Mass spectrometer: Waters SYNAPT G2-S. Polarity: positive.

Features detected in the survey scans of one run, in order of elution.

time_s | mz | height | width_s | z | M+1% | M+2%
353 | 283.172 | 2.8e2 | 3 | - | - | -
353 | 180.977 | 1.3e2 | 8 | - | - | -
354 | 198.976 | 1.2e2 | 6 | - | - | -
354 | 305.157 | 3.1e2 | 10 | - | - | -
354 | 261.125 | 2.4e2 | 17 | - | - | -
354 | 177.127 | 2.0e2 | 9 | - | - | -
354 | 239.176 | 1.2e2 | 4 | - | - | -
355 | 159.058 | 1.8e2 | 16 | - | - | -
356 | 170.129 | 2.0e2 | 3 | - | - | -
356 | 338.965 | 1.9e2 | 6 | - | - | -
356 | 838.151 | 1.3e2 | 3 | - | - | -
356 | 126.077 | 1.3e2 | 6 | - | - | -
356 | 385.062 | 2.6e2 | 3 | - | - | -
356 | 102.968 | 2.4e2 | 10 | - | - | -
356 | 507.994 | 2.3e2 | 2 | - | - | -
356 | 429.041 | 2.2e2 | 5 | - | - | -
356 | 130.932 | 2.2e2 | 5 | - | - | -
357 | 157.044 | 2.2e2 | 7 | - | - | -
358 | 161.096 | 1.5e2 | 16 | - | - | -
358 | 136.075 | 1.1e2 | 6 | - | - | -
358 | 149.022 | 2.1e2 | 5 | - | - | -
359 | 197.127 | 2.0e2 | 9 | - | - | -
360 | 339.226 | 2.8e2 | 15 | - | - | -
360 | 365.102 | 1.7e2 | 4 | - | - | -
362 | 83.999 | 1.6e2 | 9 | - | - | -
362 | 405.568 | 1.5e2 | 5 | - | - | -
362 | 193.132 | 1.3e2 | 5 | - | - | -
362 | 305.154 | 1.2e2 | 7 | - | - | -
364 | 769.127 | 2.1e2 | 9 | - | - | -
364 | 338.970 | 2.0e2 | 6 | - | - | -
364 | 334.221 | 1.8e2 | 9 | - | - | -
366 | 183.112 | 3.4e2 | 6 | - | - | -
366 | 187.125 | 1.3e2 | 18 | - | - | -
367 | 210.111 | 1.8e2 | 12 | - | - | -
367 | 139.122 | 3.4e2 | 5 | - | - | -
367 | 403.537 | 2.3e2 | 5 | - | - | -
368 | 759.217 | 1.6e2 | 5 | - | - | -
369 | 383.098 | 1.6e2 | 3 | - | - | -
370 | 341.090 | 2.0e2 | 5 | - | - | -
370 | 281.101 | 1.1e2 | 3 | - | - | -
370 | 125.024 | 3.4e2 | 3 | - | - | -
370 | 158.012 | 2.8e2 | 7 | - | - | -
370 | 385.062 | 1.6e2 | 11 | - | - | -
371 | 517.691 | 2.5e2 | 11 | - | - | -
371 | 99.978 | 2.3e2 | 5 | - | - | -
371 | 170.129 | 2.3e2 | 10 | - | - | -
371 | 102.968 | 2.1e2 | 10 | - | - | -
371 | 101.009 | 1.7e2 | 8 | - | - | -
372 | 215.126 | 2.1e2 | 4 | - | - | -
372 | 83.999 | 1.9e2 | 9 | - | - | -
372 | 261.128 | 2.6e2 | 7 | - | - | -
372 | 157.975 | 1.6e2 | 8 | - | - | -
373 | 850.162 | 3.1e2 | 4 | - | - | -
373 | 199.181 | 2.2e2 | 8 | - | - | -
373 | 104.993 | 1.4e2 | 9 | - | - | -
373 | 164.127 | 9.5e1 | 3 | - | - | -
375 | 384.560 | 4.0e2 | 12 | - | - | -
375 | 217.103 | 1.6e2 | 10 | - | - | -
375 | 790.090 | 1.3e2 | 5 | - | - | -
375 | 770.126 | 1.1e2 | 11 | - | - | -
375 | 83.049 | 9.2e1 | 6 | - | - | -
376 | 534.313 | 2.2e2 | 6 | - | - | -
376 | 341.091 | 1.4e2 | 7 | - | - | -
376 | 836.144 | 9.5e1 | 7 | - | - | -
378 | 348.236 | 2.9e2 | 9 | - | - | -
379 | 159.059 | 2.1e2 | 12 | - | - | -
379 | 508.003 | 1.7e2 | 6 | - | - | -
379 | 851.160 | 1.4e2 | 6 | - | - | -
379 | 281.097 | 1.4e2 | 8 | - | - | -
379 | 759.228 | 1.0e2 | 9 | - | - | -
380 | 111.092 | 2.5e2 | 17 | - | - | -
380 | 327.197 | 2.3e2 | 3 | - | - | -
380 | 170.127 | 2.0e2 | 9 | - | - | -
380 | 139.122 | 1.6e2 | 12 | - | - | -
380 | 130.933 | 9.6e1 | 5 | - | - | -
380 | 214.954 | 2.7e2 | 8 | - | - | -
380 | 353.241 | 1.8e2 | 5 | - | - | -
381 | 154.121 | 1.8e2 | 5 | - | - | -
381 | 142.035 | 1.6e2 | 4 | - | - | -
382 | 261.126 | 2.4e2 | 7 | - | - | -
382 | 349.181 | 1.8e2 | 9 | - | - | -
382 | 197.130 | 1.7e2 | 12 | - | - | -
382 | 790.100 | 1.2e2 | 4 | - | - | -
383 | 171.149 | 3.5e2 | 5 | - | - | -
383 | 187.142 | 2.4e2 | 13 | - | - | -
383 | 518.193 | 2.1e2 | 10 | - | - | -
384 | 154.979 | 1.2e2 | 2 | - | - | -
384 | 180.104 | 9.8e1 | 5 | - | - | -
385 | 354.239 | 2.7e2 | 6 | - | - | -
385 | 385.559 | 1.6e2 | 8 | - | - | -
385 | 101.008 | 9.6e1 | 6 | - | - | -
386 | 157.973 | 1.6e2 | 17 | - | - | -
387 | 301.120 | 3.8e2 | 7 | - | - | -
387 | 517.689 | 3.1e2 | 14 | - | - | -
387 | 198.159 | 1.7e2 | 10 | - | - | -
388 | 130.934 | 1.7e2 | 4 | - | - | -
390 | 271.202 | 3.0e2 | 4 | - | - | -
390 | 273.127 | 2.2e2 | 6 | - | - | -
390 | 154.122 | 1.1e2 | 8 | - | - | -
391 | 507.999 | 3.1e2 | 6 | - | - | -
391 | 175.052 | 1.2e2 | 9 | - | - | -
391 | 83.999 | 1.3e2 | 9 | - | - | -
392 | 238.140 | 2.6e2 | 2 | - | - | -
392 | 427.091 | 1.1e2 | 6 | - | - | -
392 | 372.229 | 1.1e2 | 6 | - | - | -
393 | 275.049 | 4.2e2 | 3 | - | - | -
393 | 312.224 | 2.4e2 | 9 | - | - | -
393 | 245.131 | 2.3e2 | 8 | - | - | -
393 | 136.931 | 1.5e2 | 5 | - | - | -
393 | 338.240 | 1.1e2 | 7 | - | - | -
393 | 852.171 | 2.3e2 | 5 | - | - | -
393 | 105.034 | 2.3e2 | 7 | - | - | -
393 | 104.992 | 1.4e2 | 4 | - | - | -
393 | 157.133 | 1.2e2 | 5 | - | - | -
393 | 125.107 | 1.1e2 | 5 | - | - | -
394 | 436.575 | 2.4e2 | 17 | - | - | -
394 | 121.039 | 1.2e2 | 7 | - | - | -
395 | 769.112 | 2.7e2 | 4 | - | - | -
395 | 380.114 | 1.3e2 | 5 | - | - | -
396 | 187.143 | 3.2e2 | 6 | - | - | -
396 | 130.933 | 1.7e2 | 4 | - | - | -
396 | 528.359 | 1.4e2 | 6 | - | - | -
397 | 395.251 | 1.2e2 | 5 | - | - | -
397 | 142.035 | 2.7e2 | 4 | - | - | -
397 | 287.080 | 1.6e2 | 7 | - | - | -
398 | 338.968 | 2.0e2 | 10 | - | - | -
398 | 429.039 | 1.2e2 | 6 | - | - | -
399 | 517.692 | 3.2e2 | 4 | - | - | -
399 | 114.055 | 1.3e2 | 7 | - | - | -
400 | 83.999 | 1.3e2 | 10 | - | - | -
401 | 128.953 | 3.4e2 | 6 | - | - | -
401 | 191.084 | 3.7e2 | 10 | - | - | -
401 | 102.968 | 3.1e2 | 9 | - | - | -
401 | 427.126 | 1.7e2 | 10 | - | - | -
403 | 253.190 | 1.6e2 | 6 | - | - | -
403 | 379.199 | 1.5e2 | 5 | - | - | -
403 | 341.092 | 1.3e2 | 5 | - | - | -
404 | 415.251 | 3.2e2 | 6 | - | - | -
404 | 99.979 | 2.0e2 | 11 | - | - | -
405 | 240.988 | 1.8e2 | 9 | - | - | -
405 | 673.227 | 1.1e2 | 10 | - | - | -
405 | 172.943 | 2.8e2 | 7 | - | - | -
405 | 886.158 | 2.0e2 | 9 | - | - | -
405 | 105.033 | 1.2e2 | 7 | - | - | -
406 | 301.122 | 3.1e2 | 2 | - | - | -
406 | 304.140 | 1.3e2 | 7 | - | - | -
407 | 154.977 | 1.8e2 | 6 | - | - | -
407 | 388.252 | 1.4e2 | 11 | - | - | -
407 | 443.582 | 3.5e2 | 9 | 2 | 43 | -
407 | 371.226 | 2.7e2 | 14 | - | - | -
407 | 157.042 | 1.6e2 | 10 | - | - | -
407 | 161.095 | 1.6e2 | 11 | - | - | -
408 | 132.101 | 1.9e2 | 10 | - | - | -
408 | 887.159 | 1.5e2 | 3 | - | - | -
408 | 139.050 | 1.3e2 | 4 | - | - | -
408 | 261.127 | 2.3e2 | 9 | - | - | -
408 | 385.062 | 2.1e2 | 6 | - | - | -
408 | 182.189 | 2.0e2 | 17 | - | - | -
409 | 111.092 | 3.7e2 | 10 | - | - | -
409 | 444.086 | 1.3e2 | 8 | - | - | -
409 | 1034.382 | 1.2e2 | 7 | - | - | -
409 | 177.129 | 1.0e2 | 6 | - | - | -
409 | 114.055 | 8.1e1 | 5 | - | - | -
410 | 139.122 | 3.0e2 | 7 | - | - | -
410 | 395.250 | 2.2e2 | 11 | - | - | -
410 | 187.141 | 1.2e2 | 9 | - | - | -
410 | 341.092 | 2.1e2 | 3 | - | - | -
411 | 518.199 | 2.1e2 | 7 | - | - | -
411 | 195.120 | 1.7e2 | 4 | - | - | -
411 | 507.999 | 3.3e2 | 3 | - | - | -
411 | 158.012 | 1.7e2 | 7 | - | - | -
412 | 550.337 | 2.7e2 | 2 | - | - | -
412 | 159.058 | 2.4e2 | 3 | - | - | -
413 | 164.128 | 1.8e2 | 10 | - | - | -
415 | 214.954 | 3.0e2 | 20 | - | - | -
416 | 261.125 | 2.6e2 | 11 | - | - | -
417 | 459.278 | 2.8e2 | 12 | - | - | -
417 | 303.139 | 1.8e2 | 8 | - | - | -
417 | 338.966 | 1.6e2 | 6 | - | - | -
419 | 477.304 | 2.3e2 | 4 | - | - | -
420 | 443.579 | 3.2e2 | 4 | - | - | -
420 | 341.090 | 1.4e2 | 7 | - | - | -
421 | 395.246 | 3.1e2 | 6 | - | - | -
421 | 415.253 | 2.7e2 | 11 | - | - | -
421 | 142.035 | 1.7e2 | 5 | - | - | -
421 | 507.999 | 1.6e2 | 3 | - | - | -
421 | 224.163 | 1.1e2 | 5 | - | - | -
422 | 139.122 | 3.3e2 | 5 | - | - | -
422 | 172.943 | 2.8e2 | 4 | - | - | -
422 | 415.247 | 2.8e2 | 5 | - | - | -
423 | 362.253 | 2.5e2 | 10 | - | - | -
423 | 366.138 | 2.0e2 | 4 | - | - | -
423 | 281.100 | 1.2e2 | 6 | - | - | -
424 | 125.026 | 1.8e2 | 19 | - | - | -
425 | 126.022 | 2.0e2 | 20 | - | - | -
429 | 187.144 | 2.8e2 | 12 | - | - | -
429 | 520.327 | 4.0e2 | 8 | - | - | -
429 | 128.953 | 2.4e2 | 32 | - | - | -
429 | 413.263 | 1.5e2 | 10 | - | - | -
429 | 157.042 | 1.4e2 | 6 | - | - | -
430 | 182.191 | 2.4e2 | 6 | - | - | -
430 | 214.951 | 1.7e2 | 10 | - | - | -
431 | 214.954 | 2.4e2 | 32 | - | - | -
432 | 275.047 | 2.7e2 | 9 | - | - | -
433 | 365.102 | 2.4e2 | 10 | - | - | -
435 | 252.157 | 1.8e2 | 5 | - | - | -
435 | 326.231 | 2.6e2 | 7 | - | - | -
436 | 769.124 | 3.7e2 | 6 | - | - | -
437 | 199.180 | 2.1e2 | 3 | - | - | -
437 | 362.251 | 1.5e2 | 6 | - | - | -
437 | 177.127 | 1.4e2 | 10 | - | - | -
438 | 125.025 | 3.1e2 | 9 | - | - | -
440 | 517.691 | 1.3e2 | 6 | - | - | -
441 | 142.034 | 1.8e2 | 19 | - | - | -
441 | 395.252 | 3.9e2 | 7 | - | - | -
441 | 380.118 | 3.6e2 | 12 | - | - | -
441 | 608.384 | 3.4e2 | 7 | - | - | -
443 | 395.247 | 3.7e2 | 7 | - | - | -
443 | 197.127 | 2.0e2 | 14 | - | - | -
443 | 326.231 | 2.2e2 | 4 | - | - | -
444 | 433.595 | 2.3e2 | 13 | - | - | -
444 | 217.105 | 1.3e2 | 11 | - | - | -
446 | 866.190 | 2.1e2 | 8 | - | - | -
446 | 158.013 | 1.8e2 | 14 | - | - | -
446 | 199.180 | 1.5e2 | 10 | - | - | -
446 | 275.047 | 1.4e2 | 7 | - | - | -
447 | 182.191 | 4.0e2 | 5 | - | - | -
448 | 341.091 | 2.4e2 | 7 | - | - | -
448 | 652.416 | 2.4e2 | 7 | - | - | -
449 | 403.536 | 3.4e2 | 7 | - | - | -
449 | 427.303 | 2.7e2 | 5 | - | - | -
449 | 261.129 | 2.2e2 | 7 | - | - | -
449 | 504.299 | 1.4e2 | 4 | - | - | -
449 | 376.267 | 2.0e2 | 8 | - | - | -
449 | 508.004 | 2.0e2 | 20 | - | - | -
451 | 111.091 | 3.9e2 | 17 | - | - | -
451 | 413.197 | 2.4e2 | 8 | - | - | -
451 | 125.025 | 1.5e2 | 7 | - | - | -
453 | 197.126 | 2.0e2 | 7 | - | - | -
454 | 1006.486 | 3.9e2 | 6 | 3 | 216 | -
454 | 261.125 | 2.4e2 | 12 | - | - | -
454 | 1007.819 | 2.2e2 | 6 | - | - | -
454 | 139.122 | 1.6e2 | 7 | - | - | -
454 | 740.459 | 3.9e2 | 5 | - | - | -
454 | 210.112 | 1.4e2 | 8 | - | - | -
456 | 326.230 | 1.7e2 | 5 | - | - | -
456 | 769.118 | 2.8e2 | 8 | - | - | -
457 | 1001.153 | 4.1e2 | 3 | 3 | 95 | -
457 | 157.974 | 2.5e2 | 5 | - | - | -
458 | 561.206 | 3.5e2 | 6 | - | - | -
459 | 150.112 | 3.9e2 | 7 | - | - | -
459 | 652.407 | 2.6e2 | 12 | - | - | -
459 | 380.115 | 2.5e2 | 4 | - | - | -
460 | 183.113 | 3.9e2 | 11 | - | - | -
460 | 423.279 | 2.5e2 | 4 | - | - | -
462 | 149.023 | 4.2e2 | 11 | - | - | -
462 | 740.458 | 2.0e2 | 6 | - | - | -
462 | 696.437 | 2.5e2 | 12 | - | - | -
463 | 828.505 | 2.5e2 | 5 | - | - | -
464 | 365.104 | 4.1e2 | 13 | - | - | -
464 | 170.128 | 2.7e2 | 21 | - | - | -
464 | 128.954 | 1.9e2 | 5 | - | - | -
469 | 187.145 | 3.9e2 | 5 | - | - | -
473 | 252.195 | 3.8e2 | 8 | - | - | -
474 | 269.221 | 3.8e2 | 9 | - | - | -
475 | 236.167 | 2.8e2 | 11 | - | - | -
477 | 507.999 | 2.7e2 | 15 | - | - | -
481 | 380.117 | 3.6e2 | 12 | - | - | -
482 | 256.965 | 3.9e2 | 22 | - | - | -
489 | 999.134 | 3.4e2 | 8 | - | - | -
492 | 483.253 | 3.6e2 | 7 | - | - | -
568 | 335.219 | 4.0e2 | 4 | - | - | -
581 | 1034.375 | 3.7e2 | 17 | - | - | -
584 | 514.668 | 3.2e2 | 13 | - | - | -
599 | 82.998 | 3.0e2 | 40 | - | - | -
604 | 187.144 | 4.0e2 | 17 | - | - | -
604 | 503.676 | 3.6e2 | 20 | - | - | -
606 | 183.112 | 4.1e2 | 85 | - | - | -
606 | 124.024 | 4.0e2 | 42 | - | - | -
606 | 325.216 | 2.7e2 | 17 | - | - | -
608 | 345.244 | 3.2e2 | 26 | - | - | -
623 | 367.282 | 3.6e2 | 22 | - | - | -
623 | 242.238 | 3.6e2 | 27 | - | - | -
623 | 1084.606 | 3.2e2 | 23 | - | - | -
623 | 281.243 | 2.8e2 | 11 | - | - | -
623 | 411.225 | 2.1e2 | 13 | - | - | -
627 | 407.289 | 2.9e2 | 20 | - | - | -
627 | 666.260 | 2.6e2 | 22 | - | - | -
627 | 199.180 | 2.6e2 | 13 | - | - | -
629 | 237.222 | 4.0e2 | 11 | - | - | -
631 | 1007.345 | 3.6e2 | 11 | - | - | -
633 | 790.091 | 3.1e2 | 7 | - | - | -
634 | 621.277 | 2.7e2 | 13 | - | - | -
635 | 435.314 | 3.1e2 | 16 | - | - | -
635 | 293.211 | 3.0e2 | 37 | - | - | -
635 | 393.234 | 2.5e2 | 49 | - | - | -
635 | 133.063 | 1.8e2 | 13 | - | - | -
636 | 280.235 | 3.6e2 | 17 | - | - | -
637 | 509.342 | 3.6e2 | 17 | - | - | -
637 | 520.507 | 3.1e2 | 9 | - | - | -
637 | 625.360 | 2.4e2 | 8 | - | - | -
639 | 563.247 | 4.0e2 | 6 | - | - | -
639 | 164.128 | 3.8e2 | 55 | - | - | -
639 | 373.303 | 3.6e2 | 26 | - | - | -
639 | 283.260 | 2.7e2 | 14 | - | - | -
639 | 395.288 | 2.1e2 | 19 | - | - | -
640 | 385.238 | 3.9e2 | 30 | - | - | -
640 | 443.291 | 3.4e2 | 16 | - | - | -
640 | 836.152 | 2.4e2 | 13 | - | - | -
642 | 534.650 | 4.0e2 | 9 | - | - | -
642 | 437.284 | 3.5e2 | 56 | - | - | -
644 | 140.002 | 4.1e2 | 29 | - | - | -
644 | 228.268 | 3.7e2 | 11 | - | - | -
644 | 410.024 | 3.7e2 | 79 | - | - | -
644 | 1021.372 | 3.0e2 | 11 | - | - | -
644 | 211.205 | 2.4e2 | 18 | - | - | -
644 | 611.350 | 2.0e2 | 14 | - | - | -
646 | 263.233 | 3.0e2 | 21 | - | - | -
646 | 407.283 | 2.7e2 | 19 | - | - | -
646 | 950.272 | 2.1e2 | 14 | - | - | -
648 | 421.270 | 2.4e2 | 15 | - | - | -
650 | 423.265 | 3.3e2 | 15 | - | - | -
650 | 320.206 | 2.5e2 | 15 | - | - | -
653 | 545.236 | 3.4e2 | 22 | - | - | -
653 | 326.231 | 2.1e2 | 22 | - | - | -
653 | 337.244 | 1.6e2 | 17 | - | - | -
655 | 330.253 | 3.3e2 | 23 | - | - | -
655 | 335.219 | 2.6e2 | 18 | - | - | -
655 | 521.510 | 1.6e2 | 16 | - | - | -
657 | 411.282 | 3.6e2 | 24 | - | - | -
659 | 212.201 | 4.1e2 | 31 | - | - | -
659 | 310.234 | 2.6e2 | 20 | - | - | -
661 | 259.254 | 4.1e2 | 82 | - | - | -
661 | 369.241 | 3.9e2 | 22 | - | - | -
661 | 524.362 | 3.9e2 | 19 | - | - | -
661 | 149.023 | 3.1e2 | 11 | - | - | -
661 | 308.209 | 2.1e2 | 17 | - | - | -
661 | 292.226 | 1.9e2 | 15 | - | - | -
661 | 852.141 | 1.7e2 | 20 | - | - | -
663 | 413.265 | 3.1e2 | 15 | - | - | -
663 | 812.537 | 2.4e2 | 16 | - | - | -
663 | 810.515 | 2.2e2 | 30 | - | - | -
666 | 124.088 | 2.9e2 | 14 | - | - | -
666 | 1050.302 | 2.8e2 | 15 | - | - | -
666 | 133.065 | 2.6e2 | 47 | - | - | -
666 | 383.266 | 2.2e2 | 13 | - | - | -
666 | 689.159 | 1.9e2 | 15 | - | - | -
668 | 365.105 | 3.7e2 | 28 | - | - | -
668 | 395.310 | 3.1e2 | 20 | - | - | -
668 | 227.200 | 2.5e2 | 24 | - | - | -
668 | 105.034 | 2.5e2 | 16 | - | - | -
668 | 592.060 | 2.3e2 | 26 | - | - | -
670 | 1034.363 | 4.1e2 | 13 | - | - | -
670 | 518.696 | 3.6e2 | 17 | - | - | -
670 | 830.487 | 2.7e2 | 19 | - | - | -
670 | 812.076 | 1.9e2 | 19 | - | - | -
670 | 515.166 | 1.7e2 | 13 | - | - | -
670 | 910.539 | 1.6e2 | 24 | - | - | -
672 | 475.645 | 3.3e2 | 26 | - | - | -
672 | 383.330 | 2.9e2 | 22 | - | - | -
672 | 397.267 | 2.4e2 | 24 | - | - | -
672 | 1056.355 | 2.2e2 | 26 | - | - | -
674 | 366.282 | 3.1e2 | 19 | - | - | -
677 | 1132.449 | 3.7e2 | 28 | 1 | 105 | -
677 | 170.129 | 2.9e2 | 49 | - | - | -
679 | 410.288 | 4.1e2 | 26 | - | - | -
679 | 228.269 | 3.0e2 | 19 | - | - | -
679 | 348.236 | 2.3e2 | 18 | - | - | -
681 | 909.535 | 3.9e2 | 17 | - | - | -
681 | 263.236 | 3.2e2 | 51 | - | - | -
681 | 140.001 | 2.4e2 | 8 | - | - | -
683 | 194.116 | 4.1e2 | 22 | - | - | -
683 | 159.060 | 3.9e2 | 17 | - | - | -
683 | 626.510 | 2.2e2 | 17 | - | - | -
685 | 385.306 | 3.8e2 | 42 | - | - | -
685 | 522.651 | 2.4e2 | 15 | - | - | -
687 | 688.143 | 3.3e2 | 22 | - | - | -
687 | 882.308 | 3.3e2 | 37 | - | - | -
687 | 625.360 | 3.3e2 | 26 | - | - | -
687 | 325.212 | 3.2e2 | 33 | - | - | -
687 | 228.266 | 2.1e2 | 18 | - | - | -
690 | 151.040 | 2.8e2 | 22 | - | - | -
690 | 124.086 | 2.1e2 | 9 | - | - | -
690 | 834.510 | 1.6e2 | 24 | - | - | -
692 | 906.520 | 2.2e2 | 13 | - | - | -
694 | 175.133 | 3.8e2 | 43 | - | - | -
694 | 245.226 | 3.1e2 | 32 | - | - | -
694 | 910.552 | 3.1e2 | 23 | - | - | -
696 | 326.231 | 4.2e2 | 60 | - | - | -
696 | 649.521 | 4.1e2 | 19 | - | - | -
696 | 836.540 | 3.8e2 | 13 | - | - | -
696 | 591.482 | 3.0e2 | 18 | - | - | -
696 | 384.330 | 2.5e2 | 13 | - | - | -
698 | 371.161 | 3.4e2 | 26 | - | - | -
698 | 515.343 | 3.0e2 | 20 | - | - | -
698 | 475.642 | 2.3e2 | 19 | - | - | -
698 | 366.278 | 2.1e2 | 22 | - | - | -
698 | 445.217 | 2.1e2 | 20 | - | - | -
698 | 266.174 | 1.8e2 | 15 | - | - | -
700 | 593.335 | 3.1e2 | 62 | - | - | -
